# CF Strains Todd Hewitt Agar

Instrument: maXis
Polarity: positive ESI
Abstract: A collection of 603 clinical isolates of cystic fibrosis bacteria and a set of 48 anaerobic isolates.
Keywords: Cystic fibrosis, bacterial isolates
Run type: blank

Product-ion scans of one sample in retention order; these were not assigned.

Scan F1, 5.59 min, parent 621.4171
-----
[131.005,8];
[290.146,8];
[294.162,9];
[336.954,8];
[405.342,9];
[430.994,8];
[464.839,8];
[473.031,9];
[529.122,8];
[529.818,10];
[540.029,8];
[553.247,10];
[602.247,10];
[621.421,100]
-----

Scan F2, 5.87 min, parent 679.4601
-----
[131.007,9];
[151.012,9];
[290.952,6];
[360.973,9];
[368.918,6];
[383.064,6];
[427.374,8];
[516.306,7];
[527.031,6];
[550.880,8];
[580.781,9];
[638.316,7];
[656.036,7];
[679.457,100]
-----

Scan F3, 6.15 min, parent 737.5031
-----
[131.000,28];
[169.015,12];
[172.825,15];
[211.146,12];
[246.864,12];
[463.007,14];
[567.516,13];
[568.264,15];
[585.019,14];
[586.949,15];
[613.377,14];
[626.409,16];
[683.918,12];
[737.503,100]
-----

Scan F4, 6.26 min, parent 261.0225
-----
[86.976,12];
[90.109,9];
[112.996,11];
[119.012,9];
[131.002,100];
[131.027,8];
[135.007,9];
[149.013,27];
[162.051,12];
[166.980,15];
[167.027,11];
[184.994,9];
[186.983,8];
[223.050,15]
-----

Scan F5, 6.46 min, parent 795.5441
-----
[121.003,6];
[151.010,7];
[175.132,15];
[223.049,8];
[231.128,7];
[272.979,6];
[300.035,7];
[392.786,5];
[481.814,7];
[518.028,11];
[542.906,8];
[612.963,8];
[793.294,6];
[795.542,100]
-----

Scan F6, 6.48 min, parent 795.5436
-----
[125.111,7];
[156.007,7];
[189.019,8];
[228.966,6];
[349.267,8];
[407.302,7];
[477.000,7];
[540.228,7];
[595.024,7];
[653.198,7];
[668.935,8];
[673.018,9];
[765.078,8];
[795.547,100]
-----

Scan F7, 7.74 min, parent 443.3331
-----
[115.034,13];
[157.084,11];
[189.961,10];
[190.062,11];
[202.103,11];
[225.129,11];
[249.995,12];
[257.104,13];
[289.865,10];
[299.260,11];
[333.984,11];
[344.820,12];
[366.913,12];
[443.335,100]
-----

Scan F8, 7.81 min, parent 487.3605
-----
[91.063,6];
[128.954,5];
[217.995,10];
[222.100,5];
[223.082,5];
[228.912,5];
[298.941,6];
[315.264,7];
[363.001,5];
[380.982,6];
[413.229,6];
[456.452,8];
[468.275,6];
[487.359,100]
-----

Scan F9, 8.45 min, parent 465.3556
-----
[135.000,8];
[140.903,10];
[153.140,9];
[218.092,7];
[219.174,9];
[225.040,10];
[261.154,12];
[309.005,7];
[311.095,10];
[324.257,10];
[339.191,10];
[353.235,8];
[408.735,9];
[465.355,100]
-----

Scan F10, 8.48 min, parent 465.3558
-----
[107.083,7];
[130.864,8];
[162.048,8];
[184.964,9];
[225.034,6];
[247.029,6];
[281.052,6];
[300.100,6];
[352.119,6];
[353.239,19];
[354.256,8];
[408.892,8];
[463.717,6];
[465.356,100]
-----

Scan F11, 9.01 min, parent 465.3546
-----
[86.099,9];
[102.869,9];
[194.045,10];
[256.281,9];
[333.097,8];
[353.236,16];
[354.239,19];
[359.245,10];
[368.868,10];
[389.793,8];
[421.362,11];
[444.335,9];
[463.687,10];
[465.353,100]
-----

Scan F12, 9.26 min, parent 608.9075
-----
[87.043,100];
[117.092,43];
[145.086,51];
[175.132,64];
[200.120,61];
[208.891,48];
[231.294,43];
[233.188,43];
[258.163,67];
[262.180,44];
[319.233,49];
[390.300,52];
[574.389,46];
[606.366,46]
-----

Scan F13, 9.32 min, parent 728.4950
-----
[108.083,13];
[138.025,15];
[159.142,13];
[175.138,14];
[215.137,13];
[273.186,13];
[285.005,12];
[366.053,15];
[524.314,13];
[665.500,14];
[685.428,100];
[686.439,40];
[687.436,16];
[728.490,26]
-----

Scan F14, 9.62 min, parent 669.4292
-----
[87.043,14];
[117.090,12];
[203.127,18];
[287.174,14];
[313.203,12];
[344.776,15];
[398.221,14];
[407.374,14];
[415.234,22];
[486.776,14];
[515.313,13];
[581.409,13];
[653.472,20];
[669.432,100]
-----

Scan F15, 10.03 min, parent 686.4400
-----
[175.130,58];
[186.128,51];
[188.113,46];
[190.902,100];
[254.144,46];
[319.211,46];
[339.283,45];
[342.219,46];
[353.262,52];
[400.256,55];
[489.318,45];
[507.854,45];
[683.448,61];
[686.432,84]
-----

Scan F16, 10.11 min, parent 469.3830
-----
[162.912,14];
[190.909,14];
[209.180,11];
[226.940,10];
[232.893,9];
[243.104,10];
[285.289,11];
[313.117,13];
[347.178,10];
[356.072,9];
[375.733,8];
[454.414,8];
[466.369,9];
[469.389,100]
-----

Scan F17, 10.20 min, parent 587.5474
-----
[99.129,14];
[148.032,14];
[171.216,11];
[176.065,12];
[218.917,12];
[310.299,11];
[312.903,11];
[380.985,15];
[386.761,13];
[459.408,11];
[476.301,13];
[562.827,13];
[566.383,12];
[587.548,100]
-----

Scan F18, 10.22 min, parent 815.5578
-----
[117.089,31];
[157.103,44];
[175.134,52];
[186.124,30];
[203.132,30];
[215.145,30];
[226.952,18];
[244.165,31];
[264.183,18];
[273.183,19];
[311.207,17];
[368.804,19];
[384.751,21];
[815.548,100]
-----

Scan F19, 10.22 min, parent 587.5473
-----
[80.949,11];
[109.106,10];
[176.062,11];
[189.159,11];
[190.902,15];
[226.943,17];
[235.070,9];
[242.006,9];
[252.120,9];
[284.813,9];
[346.886,11];
[382.916,10];
[442.322,12];
[587.547,100]
-----

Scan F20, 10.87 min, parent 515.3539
-----
[120.986,16];
[156.132,14];
[165.161,15];
[176.063,17];
[256.264,20];
[283.266,41];
[283.290,14];
[286.979,15];
[336.936,12];
[363.783,13];
[371.206,13];
[428.840,13];
[469.313,13];
[515.353,100]
-----

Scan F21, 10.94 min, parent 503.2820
-----
[103.055,22];
[143.070,13];
[184.913,16];
[201.045,13];
[205.181,14];
[216.918,14];
[230.989,17];
[262.867,14];
[283.156,13];
[295.186,16];
[297.177,14];
[457.278,28];
[486.289,13];
[503.283,100]
-----

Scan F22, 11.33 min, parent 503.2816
-----
[107.967,18];
[157.086,15];
[158.968,26];
[176.030,13];
[176.073,13];
[184.884,16];
[201.050,15];
[252.876,24];
[254.889,13];
[335.674,12];
[457.284,26];
[499.572,15];
[501.418,16];
[503.282,100]
-----

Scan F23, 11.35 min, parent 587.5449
-----
[90.064,7];
[120.981,6];
[124.091,8];
[135.003,6];
[175.037,7];
[210.058,6];
[218.920,7];
[226.954,9];
[256.905,6];
[543.346,7];
[572.232,9];
[574.293,6];
[584.893,6];
[587.545,100]
-----

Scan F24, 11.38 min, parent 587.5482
-----
[90.980,19];
[99.046,10];
[107.967,9];
[134.046,9];
[201.169,9];
[216.921,14];
[218.915,7];
[226.957,10];
[258.909,8];
[497.213,9];
[547.019,11];
[549.043,9];
[585.416,12];
[587.546,100]
-----

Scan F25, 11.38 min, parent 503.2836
-----
[170.082,12];
[183.068,13];
[184.890,12];
[213.107,12];
[217.007,12];
[242.851,11];
[339.152,10];
[388.253,13];
[413.294,12];
[415.244,10];
[457.271,31];
[500.516,9];
[501.450,12];
[503.278,100]
-----

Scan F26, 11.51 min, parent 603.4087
-----
[90.980,14];
[162.049,17];
[184.888,15];
[186.121,17];
[216.926,23];
[228.961,14];
[299.967,14];
[352.817,14];
[467.821,14];
[515.387,14];
[601.396,14];
[601.449,31];
[601.530,40];
[603.411,100]
-----

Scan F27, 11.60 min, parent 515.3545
-----
[142.166,12];
[172.026,11];
[176.036,13];
[176.065,24];
[256.261,42];
[257.264,17];
[283.264,21];
[284.263,12];
[496.467,12];
[512.504,17];
[513.239,11];
[513.412,11];
[513.505,14];
[515.355,100]
-----

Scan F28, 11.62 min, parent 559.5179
-----
[121.062,10];
[158.965,10];
[162.049,10];
[182.985,9];
[184.893,20];
[216.918,13];
[226.952,18];
[249.084,11];
[362.968,10];
[377.093,10];
[467.265,10];
[515.318,12];
[557.430,14];
[559.518,100]
-----

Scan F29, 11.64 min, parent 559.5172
-----
[82.958,10];
[90.975,10];
[176.064,31];
[216.925,31];
[232.896,11];
[246.074,12];
[289.138,11];
[336.973,9];
[351.046,9];
[435.169,11];
[495.277,9];
[515.318,16];
[516.314,9];
[559.519,100]
-----

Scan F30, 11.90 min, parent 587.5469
-----
[80.947,15];
[135.001,21];
[158.965,17];
[170.967,13];
[200.957,15];
[216.926,30];
[226.952,27];
[244.054,13];
[298.254,16];
[407.771,20];
[449.886,13];
[455.543,14];
[475.677,16];
[587.550,100]
-----

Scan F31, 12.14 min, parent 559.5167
-----
[88.043,11];
[158.967,25];
[162.052,10];
[184.979,9];
[225.872,10];
[226.949,16];
[274.953,10];
[369.228,9];
[419.024,9];
[465.260,10];
[469.324,9];
[517.274,9];
[524.806,9];
[559.516,100]
-----

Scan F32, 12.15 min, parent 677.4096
-----
[90.976,17];
[176.066,34];
[194.026,12];
[218.919,22];
[269.995,13];
[352.893,13];
[446.895,12];
[460.722,12];
[524.565,13];
[533.416,12];
[608.400,13];
[631.409,12];
[675.449,14];
[677.408,100]
-----

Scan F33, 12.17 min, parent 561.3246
-----
[131.852,13];
[202.991,12];
[226.955,12];
[252.881,12];
[255.156,11];
[286.981,11];
[354.971,12];
[367.232,10];
[489.177,11];
[513.302,11];
[559.225,11];
[559.378,72];
[559.515,100];
[561.322,63]
-----

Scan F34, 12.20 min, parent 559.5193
-----
[129.987,18];
[135.005,14];
[140.064,13];
[158.964,14];
[205.013,13];
[216.924,37];
[226.951,19];
[308.112,17];
[321.158,13];
[328.085,13];
[373.108,15];
[457.275,22];
[524.320,17];
[559.517,100]
-----

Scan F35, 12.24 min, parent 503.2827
-----
[135.008,14];
[176.067,38];
[189.179,14];
[206.894,13];
[281.076,15];
[320.849,16];
[399.239,14];
[400.233,13];
[445.238,13];
[457.276,48];
[458.294,13];
[458.332,14];
[490.116,13];
[503.284,100]
-----

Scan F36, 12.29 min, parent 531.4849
-----
[90.975,7];
[133.988,8];
[134.021,7];
[158.962,7];
[175.032,7];
[176.067,7];
[200.951,8];
[226.951,24];
[240.154,7];
[311.298,7];
[315.183,6];
[465.358,7];
[529.804,7];
[531.485,100]
-----

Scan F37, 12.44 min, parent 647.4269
-----
[90.981,20];
[174.958,21];
[175.036,30];
[175.132,28];
[186.123,17];
[216.930,27];
[218.919,31];
[226.948,30];
[310.033,19];
[311.011,20];
[351.221,18];
[574.454,19];
[644.487,18];
[647.430,100]
-----

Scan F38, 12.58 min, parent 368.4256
-----
[128.954,9];
[135.002,11];
[136.010,8];
[140.974,5];
[162.052,7];
[175.030,7];
[176.063,5];
[183.200,6];
[184.891,5];
[243.184,9];
[324.320,13];
[325.341,7];
[329.134,5];
[368.428,100]
-----

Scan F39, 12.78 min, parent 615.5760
-----
[89.059,17];
[176.063,16];
[204.061,16];
[216.918,24];
[243.965,14];
[311.019,14];
[341.980,15];
[347.024,13];
[371.942,14];
[413.986,14];
[467.957,16];
[504.965,14];
[613.555,19];
[615.574,100]
-----

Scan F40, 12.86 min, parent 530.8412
-----
[90.977,13];
[132.990,11];
[134.017,13];
[157.085,10];
[158.964,36];
[162.049,10];
[174.085,13];
[226.953,100];
[227.955,10];
[253.075,12];
[395.021,10];
[422.974,10];
[529.267,10];
[529.328,25]
-----

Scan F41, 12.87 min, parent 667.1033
-----
[186.125,15];
[200.115,15];
[226.904,16];
[226.950,100];
[267.843,21];
[293.204,17];
[302.218,17];
[355.926,15];
[362.927,19];
[392.880,18];
[448.914,15];
[464.976,16];
[596.994,15];
[667.107,32]
-----

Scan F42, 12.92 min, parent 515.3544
-----
[74.081,18];
[90.977,21];
[106.965,16];
[162.051,19];
[170.969,16];
[175.033,17];
[176.064,91];
[233.105,15];
[256.259,31];
[283.262,16];
[381.217,17];
[426.794,24];
[470.354,19];
[515.354,100]
-----

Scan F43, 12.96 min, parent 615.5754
-----
[87.041,6];
[90.977,6];
[157.029,6];
[175.037,7];
[176.071,7];
[216.920,15];
[226.951,6];
[230.970,10];
[243.939,6];
[345.195,6];
[352.906,6];
[409.048,6];
[611.884,6];
[615.578,100]
-----

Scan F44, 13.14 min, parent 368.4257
-----
[96.921,7];
[175.033,9];
[176.071,8];
[178.804,7];
[180.867,7];
[182.150,8];
[184.883,8];
[184.981,9];
[213.113,7];
[218.916,11];
[324.331,38];
[325.330,8];
[352.210,7];
[368.428,100]
-----

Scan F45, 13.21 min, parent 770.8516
-----
[147.054,7];
[158.964,25];
[158.981,8];
[226.951,100];
[227.956,9];
[258.958,8];
[294.936,13];
[310.916,8];
[344.026,7];
[362.929,35];
[430.913,18];
[431.910,7];
[500.901,8];
[583.831,8]
-----

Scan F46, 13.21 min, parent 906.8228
-----
[158.965,19];
[176.065,12];
[216.922,15];
[226.950,80];
[294.935,18];
[301.890,14];
[362.927,44];
[420.925,14];
[430.911,100];
[464.890,22];
[498.900,29];
[501.907,13];
[566.893,13];
[634.893,16]
-----
